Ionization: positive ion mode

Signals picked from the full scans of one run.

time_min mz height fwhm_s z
1.90 369.114 5.6e4 2 1
1.90 149.061 4.7e4 3 1
1.93 320.097 3.1e5 2 1
1.95 593.303 1.1e5 2 1
1.97 250.093 5.6e4 2 -
1.97 574.126 5.0e4 2 1
2.01 143.998 8.6e4 24 1
2.02 214.917 1.2e6 1 -
2.02 84.958 1.1e6 1 -
2.02 186.922 2.3e5 2 -
2.02 279.093 7.6e4 2 -
2.04 427.226 2.7e5 2 2
2.06 358.695 5.1e4 2 2
2.09 427.141 5.5e4 2 1
2.10 172.073 7.3e5 2 1
2.10 128.047 1.7e5 2 -
2.11 217.107 2.5e5 2 -
2.13 230.141 1.3e5 3 -
2.15 347.851 1.3e5 2 3
2.15 521.271 9.0e4 2 2
2.17 232.154 1.4e5 2 1
2.18 125.987 1.6e5 36 1
2.22 232.154 1.5e5 2 1
2.22 334.162 5.7e4 2 1
2.22 297.169 3.6e5 2 2
2.22 417.245 8.0e4 2 1
2.22 593.328 5.2e4 2 1
2.22 446.260 4.7e4 2 1
2.23 517.265 7.3e4 2 1
2.23 384.184 4.6e4 2 2
2.23 365.213 4.7e5 2 2
2.24 302.198 1.2e5 2 1
2.26 391.227 7.8e4 2 -
2.26 391.566 4.6e4 2 -
2.27 476.761 4.7e4 2 2
2.30 261.130 1.2e5 2 1
2.30 345.151 5.7e4 2 1
2.31 569.320 6.0e4 2 -
2.31 569.074 4.6e4 3 2
2.33 188.071 2.6e6 2 1
2.33 146.060 5.0e5 2 1
2.33 118.066 2.9e5 2 1
2.33 144.081 2.9e5 2 1
2.33 170.060 1.0e5 2 1
2.33 205.097 9.6e4 2 1
2.33 159.092 6.5e4 2 -
2.33 143.074 6.1e4 2 -
2.33 117.058 5.8e4 2 -
2.33 188.318 5.8e4 2 -
2.33 132.081 5.3e4 2 1
2.33 115.054 4.7e4 2 1
2.33 485.359 4.6e4 2 1
2.37 143.997 6.1e4 62 -
2.40 437.263 9.9e4 2 2
2.42 442.561 1.4e5 2 3
2.42 457.222 4.9e4 2 2
2.44 305.158 9.2e4 2 1
2.44 284.185 8.0e4 2 1
2.44 686.317 1.9e5 2 1
2.44 362.638 7.7e4 2 2
2.46 434.874 6.7e4 2 1
2.46 651.806 5.0e4 2 2
2.48 458.557 9.2e4 2 3
2.49 477.565 5.6e4 2 3
2.50 520.240 5.4e4 3 3
2.52 214.917 1.3e6 1 -
2.52 84.958 1.1e6 1 -
2.52 344.876 2.3e5 2 -
2.52 232.927 1.2e5 2 -
2.52 298.042 8.0e4 1 -
2.52 279.093 6.8e4 2 1
2.53 392.677 1.2e5 2 2
2.53 407.220 6.9e4 2 1
2.53 523.903 4.6e4 2 -
2.53 510.585 1.3e6 2 3
2.53 765.370 2.1e5 2 2
2.53 523.567 1.1e5 2 1
2.53 392.928 9.3e4 2 -
2.54 396.873 3.4e5 2 3
2.54 594.804 8.1e4 2 2
2.54 268.154 8.9e4 2 -
2.56 327.200 4.7e4 2 1
2.56 349.184 1.0e5 2 1
2.56 481.221 4.9e4 2 2
2.57 547.760 1.6e5 2 2
2.57 378.160 4.8e4 2 3
2.58 491.755 7.9e4 2 2
2.59 246.170 1.9e5 2 1
2.59 583.278 1.2e5 2 2
2.60 709.939 6.7e5 2 1
2.60 710.084 6.2e5 2 -
2.60 710.226 4.5e5 2 -
2.60 709.797 4.3e5 2 1
2.60 828.091 4.2e5 2 1
2.60 827.926 3.2e5 2 3
2.60 710.367 2.9e5 2 -
2.60 828.427 2.9e5 2 -
2.60 621.323 1.8e5 2 -
2.60 621.445 1.6e5 2 -
2.60 621.577 1.3e5 2 -
2.60 621.200 1.3e5 2 2
2.60 827.758 1.0e5 2 1
2.60 993.510 1.0e5 2 1
2.60 993.704 9.2e4 2 1
2.60 834.415 7.5e4 2 -
2.60 993.907 6.6e4 2 -
2.60 834.247 5.8e4 2 3
2.60 715.359 5.3e4 2 -
2.60 456.233 4.9e4 2 2
2.60 834.748 4.8e4 2 -
2.60 715.503 4.7e4 2 -
2.61 709.648 1.5e5 2 1
2.61 710.509 1.4e5 2 -
2.61 993.304 7.4e4 2 1
2.61 652.808 7.3e4 2 2
2.61 316.212 1.6e5 2 1
2.66 393.211 7.5e4 1 1
2.66 388.253 5.7e4 2 1
2.66 593.908 5.0e4 2 -
2.67 519.768 8.8e4 2 2
2.67 519.762 8.8e4 3 2
2.68 687.320 1.2e5 2 2
2.69 543.620 4.6e5 2 3
2.69 417.453 9.8e4 2 2
2.69 417.704 8.6e4 2 -
2.69 814.914 8.4e4 2 2
2.69 556.270 6.2e4 2 3
2.69 617.361 6.2e4 2 1
2.70 541.286 2.9e5 2 2
2.70 758.974 1.2e5 2 -
2.70 758.776 1.1e5 2 1
2.70 759.176 9.8e4 2 -
2.70 777.885 6.6e4 2 2
2.70 948.466 6.5e4 2 1
2.70 759.379 5.9e4 2 -
2.71 948.215 6.0e4 2 2
2.72 573.308 5.0e4 2 2
2.74 447.569 5.9e4 2 3
2.75 538.783 7.4e4 2 -
2.75 538.533 6.1e4 2 2
2.75 371.137 5.0e4 2 2
2.75 432.281 7.1e4 2 1
2.75 437.238 6.4e4 2 1
2.78 397.229 1.2e5 2 2
2.78 248.223 1.1e5 2 1
2.79 442.930 7.1e4 2 3
2.80 501.287 1.8e5 2 2
2.80 462.256 6.3e4 2 1
2.81 774.396 4.7e4 2 1
2.82 578.307 1.5e5 2 3
2.82 434.233 7.0e4 2 -
2.82 433.985 6.6e4 2 -
2.84 476.305 6.4e4 2 1
2.84 481.262 4.7e4 2 1
2.87 393.204 1.9e6 2 2
2.87 393.456 1.7e6 2 -
2.87 523.936 9.7e5 2 3
2.87 785.395 1.5e5 2 2
2.87 474.913 1.2e5 2 3
2.87 469.754 9.4e4 2 -
2.87 469.500 8.8e4 3 2
2.87 536.582 8.3e4 2 3
2.88 520.807 3.2e5 2 2
2.88 393.959 1.7e5 2 -
2.88 402.690 1.2e5 2 2
2.88 402.943 9.6e4 2 -
2.91 520.331 5.3e4 2 -
2.93 873.464 8.8e4 2 1
2.93 456.212 6.2e4 2 2
2.93 437.240 5.6e4 2 2
2.93 564.319 1.2e5 2 2
2.93 532.623 8.2e4 2 3
2.95 599.845 1.3e5 2 2
2.95 448.214 2.1e5 2 3
2.95 671.812 5.6e4 2 2
2.98 441.181 8.6e5 2 1
2.98 463.165 3.5e5 2 1
2.98 377.185 1.8e5 2 1
2.99 459.482 1.4e5 2 -
2.99 459.232 1.3e5 2 2
3.00 611.973 5.5e4 3 3
3.00 437.249 5.3e4 3 -
3.00 436.752 5.0e4 2 1
3.02 214.917 1.2e6 1 -
3.02 84.958 9.9e5 1 -
3.02 344.876 2.1e5 3 -
3.02 232.927 1.1e5 2 -
3.02 279.093 6.5e4 2 1
3.02 298.041 6.1e4 1 -
3.02 541.287 9.3e4 2 2
3.04 553.952 6.7e4 2 3
3.06 520.267 5.3e4 2 3
3.06 258.215 2.0e5 2 2
3.06 515.423 1.6e5 2 1
3.08 481.238 2.9e5 2 3
3.08 505.770 1.2e5 1 2
3.08 721.348 9.5e4 2 2
3.08 268.190 1.8e6 2 1
3.10 590.822 2.7e5 2 2
3.11 651.325 1.1e5 2 3
3.12 470.761 3.1e5 2 2
3.15 713.686 5.0e4 2 3
3.17 182.190 1.4e5 2 1
3.23 423.171 1.1e5 2 1
3.23 431.711 8.9e4 2 2
3.26 622.350 1.4e5 2 2
3.26 633.339 5.7e4 3 2
3.26 427.886 5.5e4 2 3
3.30 299.110 4.7e4 2 1
3.35 536.283 8.4e4 2 2
3.36 490.277 6.0e4 2 2
3.40 425.190 4.3e6 2 1
3.40 447.171 5.8e5 2 1
3.40 425.396 2.7e5 2 1
3.40 871.349 2.3e5 2 1
3.40 425.561 1.0e5 2 1
3.40 429.185 8.0e4 2 1
3.40 425.667 7.4e4 2 -
3.40 411.193 5.8e4 2 1
3.45 411.172 5.4e5 2 1
3.45 433.154 1.4e5 2 1
3.52 214.917 1.1e6 1 -
3.52 84.958 9.6e5 1 -
3.52 186.922 2.1e5 3 -
3.52 344.876 1.9e5 2 -
3.52 232.927 9.4e4 2 -
3.52 425.183 7.4e4 1 -
3.52 279.093 5.4e4 2 1
3.52 298.042 5.3e4 1 -
3.54 218.212 9.2e4 2 1
3.54 171.149 4.7e4 2 1
3.62 233.077 9.6e4 2 1
3.63 646.576 1.1e5 2 2
3.63 646.326 6.9e4 2 2
3.64 736.397 5.5e4 2 2
3.64 736.652 4.8e4 2 -
3.77 761.918 4.9e4 2 -
4.01 214.917 1.1e6 1 -
4.01 84.958 1.1e6 1 -
4.01 344.876 2.0e5 1 -
4.01 232.927 9.8e4 2 -
4.01 279.092 5.7e4 1 -
4.01 298.042 5.2e4 1 -
4.27 246.241 1.5e5 2 1
4.27 435.167 1.9e5 3 1
4.27 187.127 1.4e5 2 1
4.38 412.283 8.6e4 2 1
4.38 430.294 6.0e4 2 1
4.40 261.110 1.3e5 3 1
4.51 214.917 1.2e6 1 -
4.51 84.958 1.0e6 1 -
4.51 186.922 2.3e5 1 -
4.51 344.876 2.1e5 1 -
4.51 232.927 9.9e4 1 -
4.51 279.093 6.0e4 2 -
4.51 298.043 4.9e4 2 -
4.66 158.154 1.1e5 3 1
4.71 225.195 4.5e4 3 -
4.89 274.273 4.2e5 3 1
4.91 414.299 1.3e5 3 1
4.95 290.268 1.0e5 2 1
5.00 97.992 4.9e4 245 -
5.01 214.917 1.1e6 1 -
5.01 84.958 9.9e5 1 -
5.01 186.922 2.2e5 2 -
5.01 344.876 2.1e5 1 -
5.01 232.927 9.9e4 2 -
5.01 279.093 6.4e4 1 1
5.01 298.042 4.8e4 1 -
5.02 414.299 6.0e4 3 1
5.02 125.985 2.2e5 119 1
5.11 491.228 6.1e4 2 1
5.11 215.158 5.1e4 3 1
5.11 242.285 2.2e5 2 1
5.18 373.273 5.1e4 3 -
5.32 280.263 6.7e4 3 1
5.32 387.321 5.8e4 3 1
5.45 459.246 7.2e5 3 1
5.45 475.221 1.6e5 3 1
5.47 413.337 7.3e4 3 1
5.51 214.917 1.0e6 1 -
5.51 84.958 9.6e5 1 -
5.51 344.876 1.8e5 1 -
5.51 232.927 9.0e4 2 -
5.51 195.973 7.9e4 3 -
5.51 279.094 5.7e4 1 1
5.61 354.284 8.7e4 3 1
5.61 359.240 7.9e4 3 1
5.62 468.310 2.1e5 3 1
5.62 337.105 1.0e5 3 1
5.67 518.326 4.9e4 3 1
5.71 282.281 1.1e6 3 1
5.71 300.288 8.9e4 3 1
5.74 289.139 6.5e4 3 1
5.74 416.338 5.4e4 3 1
5.77 452.277 6.8e4 3 1
5.80 494.326 7.9e5 4 1
5.80 516.306 6.7e4 3 -
5.80 266.641 1.5e5 4 2
5.80 372.311 5.8e4 3 1
5.84 299.218 1.3e5 3 1
5.86 302.305 5.6e4 3 1
5.91 520.341 3.8e5 3 1
5.91 279.647 7.7e4 3 2
5.91 542.320 4.5e4 3 1
5.96 482.326 2.6e5 3 1
5.98 568.341 1.0e5 3 1
5.99 478.294 5.0e5 3 1
5.99 502.294 7.2e4 2 1
6.01 214.917 1.1e6 1 -
6.01 84.958 9.1e5 1 -
6.01 279.092 5.5e4 2 -
6.02 566.322 6.5e4 3 1
6.02 520.341 3.5e6 4 1
6.02 542.324 1.2e6 3 1
6.02 544.337 4.4e5 3 1
6.02 520.573 2.5e5 3 1
6.02 604.293 1.2e5 3 1
6.02 539.312 1.1e5 2 2
6.02 520.756 9.4e4 3 1
6.02 271.656 7.1e4 3 -
6.02 520.869 6.9e4 3 1
6.02 558.294 5.8e4 3 -
6.03 279.647 8.0e5 3 2
6.03 104.106 1.5e5 7 1
6.05 196.169 1.3e5 237 -
6.05 436.282 1.0e5 4 1
6.13 508.341 1.1e5 3 1
6.14 454.293 1.6e5 3 1
6.14 313.273 1.4e5 3 1
6.17 496.343 3.6e6 4 1
6.17 518.322 1.6e6 3 1
6.17 267.648 6.7e5 3 2
6.17 496.567 2.3e5 3 1
6.17 580.292 1.4e5 3 1
6.17 515.313 1.1e5 3 2
6.17 184.072 1.1e5 3 1
6.17 496.745 8.5e4 3 1
6.17 534.296 8.3e4 3 1
6.17 496.854 5.9e4 3 -
6.17 518.555 5.7e4 3 1
6.17 309.622 5.2e4 4 2
6.17 240.099 4.7e4 3 1
6.26 462.298 9.1e4 4 1
6.26 269.207 9.1e4 2 1
6.26 546.356 2.0e5 3 1
6.26 568.337 9.3e4 2 1
6.26 752.515 6.4e4 3 1
6.27 492.241 1.5e5 2 1
6.27 454.294 3.1e6 3 1
6.27 476.274 2.9e5 2 1
6.27 246.626 2.3e5 3 -
6.27 454.509 1.5e5 3 1
6.27 708.488 1.4e5 3 1
6.27 449.197 1.2e5 3 1
6.27 473.267 7.0e4 2 2
6.27 454.679 5.2e4 2 1
6.28 436.282 3.0e5 3 1
6.28 313.272 1.6e5 2 1
6.29 494.290 3.7e5 3 2
6.29 664.464 1.4e5 4 1
6.29 987.570 1.2e5 3 1
6.29 581.295 4.5e4 2 1
6.30 534.296 1.6e5 5 -
6.30 669.416 6.0e4 3 1
6.31 497.347 6.6e6 4 1
6.31 991.673 4.1e6 3 1
6.31 496.567 3.0e6 3 1
6.31 496.854 7.9e5 3 -
6.31 478.330 5.7e5 3 1
6.31 497.858 4.5e5 4 -
6.31 497.749 3.6e5 3 -
6.31 497.961 2.9e5 3 -
6.31 991.989 1.6e5 2 1
6.31 459.248 1.3e5 5 1
6.31 496.971 1.1e5 3 -
6.31 498.113 9.8e4 3 -
6.31 499.209 8.4e4 3 -
6.31 280.170 5.9e4 4 -
6.31 500.675 5.4e4 3 -
6.31 992.242 5.1e4 2 -
6.31 992.113 4.6e4 2 -
6.31 502.104 4.6e4 3 -
6.31 259.658 4.6e4 4 -
6.31 518.322 3.3e6 5 1
6.31 515.317 2.5e6 3 2
6.31 267.648 2.4e6 4 -
6.31 599.439 1.4e6 3 1
6.31 762.981 8.2e5 3 2
6.31 518.555 1.1e5 6 -
6.31 754.987 9.6e4 3 2
6.31 184.072 8.8e4 5 -
6.31 515.545 8.6e4 3 -
6.31 524.300 6.4e4 3 2
6.31 500.856 4.7e4 3 -
6.32 507.322 2.3e5 4 2
6.32 268.656 1.1e5 5 2
6.32 526.304 6.6e4 4 2
6.32 625.391 6.5e4 3 1
6.32 356.527 6.1e4 4 3
